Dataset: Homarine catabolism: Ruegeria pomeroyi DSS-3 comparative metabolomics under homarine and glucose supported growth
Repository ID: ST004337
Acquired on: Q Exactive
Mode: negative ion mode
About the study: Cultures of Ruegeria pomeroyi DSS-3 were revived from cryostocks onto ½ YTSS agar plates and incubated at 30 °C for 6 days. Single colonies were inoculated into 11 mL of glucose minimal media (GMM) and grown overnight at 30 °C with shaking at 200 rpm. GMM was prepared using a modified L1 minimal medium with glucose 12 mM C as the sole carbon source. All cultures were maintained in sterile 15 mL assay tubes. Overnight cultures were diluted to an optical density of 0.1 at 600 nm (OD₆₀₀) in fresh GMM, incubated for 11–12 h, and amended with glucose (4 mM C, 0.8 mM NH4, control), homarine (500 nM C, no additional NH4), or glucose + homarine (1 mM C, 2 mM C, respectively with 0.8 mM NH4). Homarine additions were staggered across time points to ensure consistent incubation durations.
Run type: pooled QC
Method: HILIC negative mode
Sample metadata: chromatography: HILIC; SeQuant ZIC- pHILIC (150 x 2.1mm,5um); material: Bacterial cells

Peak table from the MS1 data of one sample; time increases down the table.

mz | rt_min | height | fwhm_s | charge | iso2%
184.9265 | 9.87 | 1.2e5 | 3 | - | -
174.8277 | 9.87 | 3.7e4 | 6 | - | -
197.8073 | 9.87 | 3.6e4 | 45 | - | -
170.8324 | 9.88 | 1.8e5 | 8 | - | -
172.8296 | 9.88 | 8.6e4 | 6 | - | -
227.3076 | 9.88 | 4.7e4 | 34 | - | -
110.0429 | 9.90 | 3.6e4 | 18 | - | -
151.0616 | 9.90 | 3.6e4 | 13 | - | -
141.0004 | 9.93 | 5.2e4 | 27 | - | -
103.0389 | 9.93 | 3.2e4 | 16 | - | -
175.0609 | 9.95 | 1.8e5 | 12 | - | -
149.0446 | 9.97 | 1.7e5 | 12 | - | -
207.0294 | 9.97 | 6.0e4 | 10 | - | -
203.0930 | 9.97 | 3.7e4 | 9 | - | -
283.6371 | 9.97 | 3.0e4 | 91 | - | -
123.9009 | 9.98 | 1.1e5 | 63 | - | -
267.0964 | 9.98 | 3.8e4 | 7 | - | -
139.9745 | 9.98 | 3.1e4 | 12 | - | -
129.0546 | 10.00 | 4.0e4 | 44 | - | -
228.9315 | 10.01 | 5.5e4 | 76 | - | -
158.0463 | 10.01 | 4.6e4 | 14 | - | -
204.0885 | 10.01 | 4.6e4 | 62 | - | -
165.0401 | 10.03 | 3.6e4 | 22 | - | -
227.2013 | 10.03 | 3.1e4 | 16 | - | -
245.1141 | 10.05 | 2.3e5 | 14 | 1 | -
61.0160 | 10.05 | 6.3e4 | 10 | - | -
156.0557 | 10.05 | 5.2e4 | 31 | - | -
245.0430 | 10.06 | 2.7e5 | 11 | - | -
61.0007 | 10.08 | 2.7e5 | 22 | - | -
199.0043 | 10.08 | 6.7e4 | 8 | - | -
201.0000 | 10.08 | 5.7e4 | 7 | - | -
114.0184 | 10.09 | 1.1e5 | 11 | - | -
72.9919 | 10.09 | 9.5e4 | 4 | - | -
100.0028 | 10.09 | 4.1e4 | 43 | - | -
118.0399 | 10.11 | 2.7e5 | 9 | - | -
133.0508 | 10.11 | 2.3e5 | 9 | - | -
96.9762 | 10.11 | 2.3e5 | 4 | - | -
157.0510 | 10.11 | 2.3e5 | 9 | - | -
107.0432 | 10.11 | 1.8e5 | 14 | - | -
186.0778 | 10.11 | 1.8e5 | 14 | - | -
162.0664 | 10.11 | 1.5e5 | 9 | - | -
90.0085 | 10.11 | 1.1e5 | 8 | - | -
187.0615 | 10.11 | 9.8e4 | 13 | - | -
210.0781 | 10.11 | 8.9e4 | 21 | - | -
190.0728 | 10.11 | 8.8e4 | 9 | - | -
202.0727 | 10.11 | 8.4e4 | 9 | - | -
119.0603 | 10.11 | 8.1e4 | 16 | - | -
96.0555 | 10.11 | 7.7e4 | 24 | - | -
225.0888 | 10.11 | 7.7e4 | 6 | - | -
184.0621 | 10.11 | 7.6e4 | 9 | - | -
200.0936 | 10.11 | 7.0e4 | 15 | - | -
165.0773 | 10.11 | 6.6e4 | 9 | - | -
139.0502 | 10.11 | 5.8e4 | 11 | - | -
110.0428 | 10.11 | 5.6e4 | 8 | - | -
140.0455 | 10.11 | 5.5e4 | 37 | - | -
176.0821 | 10.11 | 5.1e4 | 8 | - | -
150.0298 | 10.11 | 5.1e4 | 5 | - | -
146.0543 | 10.11 | 4.8e4 | 6 | - | -
174.0776 | 10.11 | 4.4e4 | 11 | - | -
188.0571 | 10.11 | 4.1e4 | 12 | - | -
174.0664 | 10.11 | 4.0e4 | 13 | - | -
188.0929 | 10.11 | 3.2e4 | 36 | - | -
84.0271 | 10.11 | 3.2e4 | 8 | - | -
178.0614 | 10.11 | 3.2e4 | 11 | - | -
157.0098 | 10.12 | 1.1e5 | 10 | - | -
142.0499 | 10.12 | 8.9e4 | 10 | - | -
61.0266 | 10.12 | 3.3e4 | 9 | - | -
123.0552 | 10.14 | 2.1e5 | 63 | - | -
201.0773 | 10.14 | 6.4e4 | 53 | - | -
182.0426 | 10.14 | 4.1e4 | 9 | - | -
158.0715 | 10.14 | 4.0e4 | 14 | - | -
233.9239 | 10.14 | 4.0e4 | 20 | - | -
151.0503 | 10.14 | 3.4e4 | 12 | - | -
146.0238 | 10.14 | 3.3e4 | 22 | - | -
313.9309 | 10.16 | 4.1e4 | 28 | - | -
116.0705 | 10.16 | 3.8e4 | 9 | - | -
129.0182 | 10.17 | 1.5e5 | 12 | - | -
61.0358 | 10.17 | 9.1e4 | 16 | - | -
221.1543 | 10.17 | 4.6e4 | 47 | - | -
234.9210 | 10.17 | 3.7e4 | 35 | - | -
116.9584 | 10.19 | 3.4e4 | 73 | - | -
61.0161 | 10.22 | 7.9e4 | 10 | - | -
157.0358 | 10.22 | 6.3e4 | 10 | - | -
61.0256 | 10.22 | 3.3e4 | 15 | - | -
100.9448 | 10.24 | 9.7e4 | 46 | - | -
234.9322 | 10.27 | 4.6e4 | 78 | - | -
97.0031 | 10.27 | 3.6e4 | 13 | - | -
98.0235 | 10.29 | 1.2e5 | 24 | - | -
246.9297 | 10.29 | 1.0e5 | 78 | - | -
168.0493 | 10.29 | 4.0e4 | 34 | - | -
171.1018 | 10.29 | 3.8e4 | 18 | - | -
179.0566 | 10.30 | 3.9e4 | 19 | - | -
126.0298 | 10.30 | 3.2e4 | 20 | - | -
134.9721 | 10.32 | 3.3e4 | 17 | - | -
110.0235 | 10.33 | 3.6e4 | 22 | - | -
71.0126 | 10.35 | 7.9e4 | 28 | - | -
115.0025 | 10.37 | 2.8e5 | 14 | - | -
100.9843 | 10.38 | 1.2e5 | 43 | - | -
95.9749 | 10.38 | 1.2e5 | 26 | - | -
130.0400 | 10.40 | 2.3e5 | 28 | - | -
105.0446 | 10.40 | 2.3e5 | 62 | - | -
147.0666 | 10.40 | 1.7e5 | 35 | - | -
189.0774 | 10.40 | 1.4e5 | 9 | - | -
144.0557 | 10.40 | 1.3e5 | 6 | - | -
198.0779 | 10.40 | 1.1e5 | 6 | - | -
90.0085 | 10.40 | 1.1e5 | 6 | - | -
137.0346 | 10.40 | 9.9e4 | 17 | - | -
133.0397 | 10.40 | 7.6e4 | 10 | - | -
174.0665 | 10.40 | 4.8e4 | 11 | - | -
188.0570 | 10.40 | 4.8e4 | 15 | - | -
158.0463 | 10.40 | 4.6e4 | 26 | - | -
473.2827 | 10.40 | 4.6e4 | 82 | - | -
243.0997 | 10.40 | 4.6e4 | 23 | - | -
158.0715 | 10.40 | 4.6e4 | 13 | - | -
135.0301 | 10.40 | 4.2e4 | 17 | - | -
174.0776 | 10.40 | 3.9e4 | 8 | - | -
151.0616 | 10.40 | 3.7e4 | 11 | - | -
216.0885 | 10.43 | 7.8e4 | 23 | - | -
119.0239 | 10.43 | 7.3e4 | 9 | - | -
178.0615 | 10.43 | 4.6e4 | 9 | - | -
89.0132 | 10.43 | 4.6e4 | 8 | - | -
107.0368 | 10.43 | 4.0e4 | 6 | - | -
112.0391 | 10.43 | 3.3e4 | 18 | - | -
129.0294 | 10.43 | 3.2e4 | 59 | - | -
188.9387 | 10.45 | 5.0e4 | 36 | - | -
214.9334 | 10.45 | 3.6e4 | 10 | - | -
156.9427 | 10.46 | 8.9e4 | 105 | - | -
125.8990 | 10.46 | 5.5e4 | 13 | - | -
96.9762 | 10.48 | 2.8e5 | 24 | - | -
235.1211 | 10.48 | 7.5e4 | 93 | - | -
166.9565 | 10.48 | 5.5e4 | 51 | - | -
207.0505 | 10.48 | 4.4e4 | 12 | - | -
281.2484 | 10.48 | 3.6e4 | 16 | - | -
238.1276 | 10.48 | 3.3e4 | 14 | - | -
122.0348 | 10.51 | 2.2e5 | 21 | - | -
66.0085 | 10.51 | 2.1e5 | 16 | - | -
111.0552 | 10.51 | 1.3e5 | 21 | - | -
97.0394 | 10.51 | 1.2e5 | 10 | - | -
118.0498 | 10.51 | 1.0e5 | 14 | - | -
134.0713 | 10.51 | 9.0e4 | 5 | - | -
69.0081 | 10.51 | 8.7e4 | 7 | - | -
113.0344 | 10.51 | 8.0e4 | 13 | - | -
213.0735 | 10.51 | 7.9e4 | 8 | - | -
174.9612 | 10.51 | 6.3e4 | 28 | - | -
142.0400 | 10.51 | 4.1e4 | 34 | - | -
120.0192 | 10.51 | 3.9e4 | 25 | - | -
85.0395 | 10.51 | 3.3e4 | 27 | - | -
200.0573 | 10.51 | 3.1e4 | 13 | - | -
176.0820 | 10.51 | 3.1e4 | 13 | - | -
150.0663 | 10.53 | 1.9e5 | 49 | - | -
124.0505 | 10.53 | 1.3e5 | 44 | - | -
194.9392 | 10.53 | 1.1e5 | 80 | - | -
111.0188 | 10.53 | 1.0e5 | 8 | - | -
239.1400 | 10.53 | 6.6e4 | 9 | - | -
122.9664 | 10.53 | 6.6e4 | 82 | - | -
140.0454 | 10.53 | 4.8e4 | 18 | - | -
82.0479 | 10.53 | 4.4e4 | 74 | - | -
204.9127 | 10.53 | 4.0e4 | 40 | - | -
146.0542 | 10.53 | 3.6e4 | 6 | - | -
132.0193 | 10.53 | 3.1e4 | 12 | - | -
135.0666 | 10.55 | 6.2e4 | 14 | - | -
151.0616 | 10.55 | 3.2e4 | 14 | - | -
102.9875 | 10.56 | 3.0e4 | 9 | - | -
144.9744 | 10.58 | 5.2e4 | 73 | - | -
61.0261 | 10.59 | 4.6e4 | 16 | - | -
146.0238 | 10.59 | 3.7e4 | 34 | - | -
162.9592 | 10.61 | 9.1e4 | 75 | - | -
78.9656 | 10.61 | 6.9e4 | 49 | - | -
89.0132 | 10.61 | 5.2e4 | 15 | - | -
212.9373 | 10.61 | 5.2e4 | 87 | - | -
130.0272 | 10.61 | 4.2e4 | 9 | - | -
151.0503 | 10.61 | 3.8e4 | 13 | - | -
61.0036 | 10.63 | 4.3e4 | 14 | - | -
182.9549 | 10.63 | 3.1e4 | 21 | - | -
189.0875 | 10.64 | 4.5e4 | 13 | - | -
108.0555 | 10.66 | 7.2e4 | 31 | - | -
237.0892 | 10.66 | 3.8e4 | 16 | - | -
105.9348 | 10.66 | 3.7e4 | 16 | - | -
136.9356 | 10.66 | 3.2e4 | 14 | - | -
104.0241 | 10.66 | 3.0e4 | 17 | - | -
61.0166 | 10.67 | 7.9e4 | 8 | - | -
227.3102 | 10.67 | 3.8e4 | 21 | - | -
107.0239 | 10.69 | 1.4e5 | 16 | - | -
214.0803 | 10.69 | 7.8e4 | 40 | - | -
67.0289 | 10.69 | 6.1e4 | 10 | - | -
117.9275 | 10.69 | 4.4e4 | 14 | - | -
242.1039 | 10.69 | 4.1e4 | 24 | - | -
214.9334 | 10.69 | 3.6e4 | 15 | - | -
200.0571 | 10.69 | 3.2e4 | 19 | - | -
252.9303 | 10.71 | 5.0e4 | 61 | - | -
169.0974 | 10.71 | 4.5e4 | 22 | - | -
135.0301 | 10.71 | 3.7e4 | 10 | - | -
174.0664 | 10.71 | 3.7e4 | 18 | - | -
230.1043 | 10.71 | 3.6e4 | 19 | - | -
77.9683 | 10.72 | 7.8e4 | 64 | - | -
222.9147 | 10.72 | 5.7e4 | 26 | - | -
228.0886 | 10.74 | 5.3e4 | 16 | - | -
110.0235 | 10.74 | 3.4e4 | 24 | - | -
172.9760 | 10.76 | 6.1e4 | 64 | - | -
280.9051 | 10.77 | 4.2e4 | 24 | - | -
116.9273 | 10.79 | 1.9e5 | 90 | - | -
194.9052 | 10.79 | 1.1e5 | 84 | - | -
61.0262 | 10.79 | 3.2e4 | 9 | - | -
100.9843 | 10.82 | 1.4e5 | 180 | - | -
196.0622 | 10.84 | 3.7e4 | 19 | - | -
122.0347 | 10.85 | 1.4e5 | 5 | - | -
134.9720 | 10.85 | 3.5e4 | 12 | - | -
61.0143 | 10.87 | 7.2e4 | 54 | - | -
233.9238 | 10.87 | 5.0e4 | 47 | - | -
146.0543 | 10.87 | 4.4e4 | 6 | - | -
92.0322 | 10.87 | 3.2e4 | 10 | - | -
139.9745 | 10.90 | 3.9e4 | 24 | - | -
140.9645 | 10.92 | 1.7e5 | 72 | 1 | -
61.0046 | 10.92 | 3.2e4 | 4 | - | -
163.0616 | 10.93 | 2.7e5 | 6 | - | -
122.0348 | 10.93 | 1.8e5 | 4 | - | -
65.9972 | 10.93 | 1.7e5 | 12 | - | -
138.0662 | 10.93 | 1.3e5 | 8 | - | -
177.0773 | 10.93 | 1.2e5 | 4 | - | -
108.0191 | 10.93 | 1.1e5 | 4 | - | -
121.0395 | 10.93 | 1.1e5 | 10 | - | -
146.0714 | 10.93 | 9.6e4 | 36 | - | -
152.0456 | 10.93 | 7.8e4 | 4 | - | -
135.0553 | 10.93 | 6.5e4 | 21 | - | -
116.0242 | 10.93 | 6.4e4 | 17 | - | -
179.0556 | 10.93 | 6.1e4 | 36 | - | -
210.0590 | 10.93 | 5.9e4 | 26 | - | -
200.0936 | 10.93 | 5.6e4 | 27 | - | -
162.0776 | 10.93 | 5.3e4 | 18 | - | -
138.0298 | 10.93 | 5.1e4 | 19 | - | -
151.0616 | 10.93 | 4.9e4 | 11 | - | -
237.0615 | 10.93 | 4.2e4 | 23 | - | -
183.0668 | 10.93 | 4.2e4 | 25 | - | -
165.0400 | 10.93 | 3.4e4 | 24 | - | -
159.0302 | 10.93 | 3.4e4 | 12 | - | -
112.0391 | 10.93 | 3.1e4 | 9 | - | -
238.9483 | 10.95 | 5.9e4 | 18 | - | -
134.0461 | 10.95 | 3.9e4 | 11 | - | -
120.0192 | 10.95 | 3.8e4 | 14 | - | -
188.0569 | 10.95 | 3.3e4 | 12 | - | -
311.1688 | 10.97 | 3.4e4 | 29 | - | -
126.0297 | 10.97 | 3.1e4 | 24 | - | -
155.9460 | 10.98 | 1.1e5 | 103 | - | -
292.1920 | 10.98 | 5.1e4 | 72 | - | -
170.9959 | 10.98 | 3.3e4 | 12 | - | -
169.0975 | 10.98 | 3.0e4 | 17 | - | -
214.9333 | 10.98 | 3.0e4 | 17 | - | -
180.9573 | 11.00 | 1.6e5 | 78 | - | -
215.0323 | 11.00 | 3.0e4 | 29 | - | -
122.0348 | 11.01 | 1.4e5 | 7 | - | -
94.0285 | 11.01 | 4.7e4 | 34 | - | -
94.0034 | 11.01 | 4.5e4 | 33 | - | -
151.0503 | 11.01 | 4.3e4 | 11 | - | -
134.9808 | 11.01 | 4.0e4 | 28 | - | -
198.9553 | 11.03 | 4.1e4 | 28 | - | -
133.9840 | 11.03 | 3.1e4 | 39 | - | -
80.0105 | 11.05 | 7.3e4 | 97 | - | -
148.9609 | 11.05 | 5.5e4 | 48 | - | -
195.0504 | 11.05 | 5.3e4 | 15 | - | -
89.0231 | 11.06 | 7.5e4 | 35 | - | -
140.9850 | 11.06 | 3.3e4 | 7 | - | -
234.9211 | 11.08 | 3.1e4 | 8 | - | -
191.0555 | 11.09 | 1.2e5 | 11 | - | -
61.0269 | 11.09 | 4.0e4 | 9 | - | -
174.0664 | 11.11 | 3.6e4 | 9 | - | -
88.0391 | 11.13 | 7.5e4 | 13 | - | -
61.0044 | 11.13 | 3.6e4 | 9 | - | -
61.0025 | 11.14 | 6.3e4 | 12 | - | -
158.0463 | 11.14 | 3.5e4 | 18 | - | -
174.0775 | 11.14 | 3.5e4 | 7 | - | -
288.1201 | 11.16 | 8.5e4 | 14 | - | -
143.0341 | 11.16 | 3.5e4 | 33 | - | -
227.2013 | 11.17 | 4.8e4 | 82 | - | -
103.9977 | 11.17 | 4.3e4 | 110 | - | -
91.0579 | 11.19 | 1.3e5 | 15 | - | -
61.0163 | 11.19 | 5.3e4 | 18 | - | -
146.0238 | 11.19 | 3.7e4 | 11 | - | -
143.0532 | 11.19 | 3.7e4 | 7 | - | -
101.0343 | 11.19 | 3.4e4 | 50 | - | -
203.0931 | 11.22 | 4.6e4 | 69 | - | -
173.0453 | 11.23 | 9.2e4 | 29 | - | -
235.9533 | 11.25 | 9.2e4 | 84 | - | -
98.0599 | 11.25 | 7.9e4 | 11 | - | -
214.0817 | 11.25 | 5.9e4 | 5 | - | -
186.0402 | 11.25 | 3.4e4 | 13 | - | -
227.3098 | 11.25 | 3.0e4 | 11 | - | -
132.8667 | 11.28 | 1.4e5 | 4 | - | -
61.0357 | 11.28 | 8.1e4 | 8 | - | -
134.8639 | 11.28 | 7.5e4 | 4 | - | -
129.0546 | 11.28 | 4.2e4 | 69 | - | -
100.0028 | 11.28 | 3.1e4 | 14 | - | -
94.0285 | 11.30 | 4.8e4 | 24 | - | -
61.0262 | 11.30 | 3.8e4 | 23 | - | -
121.0283 | 11.31 | 2.4e5 | 5 | - | -
225.0339 | 11.31 | 8.5e4 | 18 | - | -
207.0357 | 11.31 | 7.6e4 | 15 | - | -
229.0439 | 11.31 | 3.0e4 | 13 | - | -
140.0455 | 11.33 | 3.5e4 | 9 | - | -
313.1015 | 11.33 | 3.4e4 | 8 | - | -
71.0125 | 11.34 | 9.9e4 | 36 | - | -
113.0232 | 11.34 | 7.3e4 | 7 | - | -
325.1253 | 11.34 | 6.2e4 | 13 | - | -
201.0188 | 11.34 | 4.5e4 | 18 | - | -
341.1089 | 11.34 | 4.0e4 | 32 | - | -
98.0347 | 11.34 | 3.6e4 | 6 | - | -
84.0442 | 11.34 | 3.2e4 | 5 | - | -
146.0578 | 11.34 | 3.0e4 | 8 | - | -
319.0269 | 11.36 | 2.6e5 | 11 | - | -
313.1129 | 11.37 | 1.2e5 | 9 | - | -
185.0411 | 11.37 | 9.3e4 | 16 | - | -
168.0144 | 11.37 | 8.9e4 | 15 | - | -
346.0557 | 11.37 | 8.2e4 | 16 | - | -
335.0827 | 11.37 | 4.0e4 | 9 | - | -
101.0708 | 11.37 | 3.4e4 | 6 | - | -
152.0343 | 11.37 | 3.4e4 | 26 | - | -
163.0616 | 11.39 | 2.3e5 | 26 | - | -
171.0667 | 11.39 | 2.2e5 | 20 | - | -
133.0508 | 11.39 | 1.9e5 | 16 | - | -
186.0777 | 11.39 | 1.7e5 | 17 | - | -
124.0504 | 11.39 | 1.6e5 | 23 | - | -
162.0663 | 11.39 | 1.5e5 | 16 | - | -
177.0774 | 11.39 | 1.3e5 | 14 | - | -
66.0085 | 11.39 | 1.2e5 | 15 | - | -
144.0557 | 11.39 | 1.1e5 | 17 | - | -
96.0554 | 11.39 | 9.9e4 | 11 | - | -
93.0081 | 11.39 | 9.7e4 | 10 | - | -
90.0085 | 11.39 | 9.0e4 | 19 | - | -
202.0728 | 11.39 | 8.5e4 | 15 | - | -
158.0463 | 11.39 | 7.2e4 | 12 | - | -
135.0301 | 11.39 | 6.2e4 | 21 | - | -
204.0885 | 11.39 | 6.1e4 | 8 | - | -
84.0190 | 11.39 | 5.9e4 | 6 | - | -
161.0824 | 11.39 | 5.9e4 | 18 | - | -
191.0931 | 11.39 | 5.8e4 | 20 | - | -
164.0456 | 11.39 | 5.8e4 | 18 | - | -
166.0613 | 11.39 | 5.6e4 | 40 | - | -
228.0886 | 11.39 | 4.9e4 | 22 | - | -
150.0299 | 11.39 | 4.8e4 | 32 | - | -
156.0557 | 11.39 | 4.6e4 | 26 | - | -
120.0192 | 11.39 | 4.6e4 | 24 | - | -
69.0081 | 11.39 | 4.4e4 | 14 | - | -
174.0664 | 11.39 | 3.8e4 | 8 | - | -
151.0615 | 11.39 | 3.8e4 | 7 | - | -
170.9960 | 11.39 | 3.6e4 | 13 | - | -
112.0392 | 11.39 | 3.0e4 | 19 | - | -
61.0031 | 11.40 | 7.7e4 | 4 | - | -
191.0566 | 11.40 | 4.5e4 | 8 | - | -
397.0044 | 11.40 | 4.1e4 | 9 | - | -
174.0776 | 11.40 | 3.3e4 | 17 | - | -
183.0668 | 11.42 | 5.9e4 | 17 | - | -
291.0061 | 11.42 | 4.7e4 | 18 | - | -
243.0321 | 11.42 | 4.2e4 | 15 | - | -
157.0510 | 11.43 | 2.4e5 | 15 | - | -
118.0399 | 11.43 | 2.2e5 | 14 | - | -
116.0242 | 11.43 | 7.2e4 | 17 | - | -
230.1043 | 11.43 | 4.3e4 | 11 | - | -
158.0714 | 11.43 | 3.9e4 | 12 | - | -
159.0302 | 11.43 | 3.5e4 | 11 | - | -
273.0082 | 11.43 | 3.1e4 | 15 | - | -
201.0774 | 11.45 | 6.5e4 | 15 | - | -
119.0603 | 11.45 | 5.7e4 | 9 | - | -
540.0536 | 11.45 | 5.5e4 | 18 | - | -
373.0227 | 11.45 | 4.6e4 | 16 | - | -
196.0622 | 11.45 | 3.3e4 | 9 | - | -
215.0678 | 11.45 | 3.1e4 | 8 | - | -
292.8915 | 11.46 | 5.4e4 | 12 | - | -
350.0440 | 11.46 | 3.6e4 | 11 | - | -
229.0841 | 11.46 | 3.2e4 | 10 | - | -
173.9567 | 11.48 | 2.7e5 | 96 | - | -
662.1021 | 11.48 | 2.4e5 | 15 | 1 | -
134.9595 | 11.48 | 9.0e4 | 66 | - | -
116.9585 | 11.48 | 3.0e4 | 10 | - | -
174.9540 | 11.51 | 1.9e5 | 93 | - | -
89.0132 | 11.51 | 5.7e4 | 15 | - | -
238.9482 | 11.51 | 5.5e4 | 6 | - | -
164.0820 | 11.51 | 4.8e4 | 28 | - | -
172.9760 | 11.53 | 6.0e4 | 15 | - | -
140.0455 | 11.53 | 4.1e4 | 9 | - | -
160.0619 | 11.53 | 3.7e4 | 9 | - | -
146.0544 | 11.53 | 3.6e4 | 17 | - | -
180.9573 | 11.54 | 1.3e5 | 12 | - | -
132.9832 | 11.54 | 1.2e5 | 16 | - | -
110.0429 | 11.54 | 4.3e4 | 23 | - | -
100.0028 | 11.54 | 2.9e4 | 7 | - | -
310.9021 | 11.56 | 7.8e4 | 104 | - | -
252.9303 | 11.56 | 4.4e4 | 9 | - | -
129.0294 | 11.56 | 3.8e4 | 19 | - | -
134.0460 | 11.56 | 3.1e4 | 16 | - | -
188.9387 | 11.56 | 3.1e4 | 9 | - | -
61.0147 | 11.58 | 6.5e4 | 8 | - | -
69.0081 | 11.58 | 5.1e4 | 12 | - | -
138.0297 | 11.58 | 5.0e4 | 19 | - | -
353.0594 | 11.58 | 3.8e4 | 5 | - | -
198.9554 | 11.59 | 3.7e4 | 5 | - | -
222.9145 | 11.59 | 3.0e4 | 9 | - | -
102.9874 | 11.61 | 3.9e4 | 45 | - | -
215.0677 | 11.61 | 3.1e4 | 5 | - | -
291.9902 | 11.62 | 4.3e4 | 7 | - | -
84.9894 | 11.62 | 3.2e4 | 9 | - | -
226.0179 | 11.64 | 9.7e4 | 12 | - | -
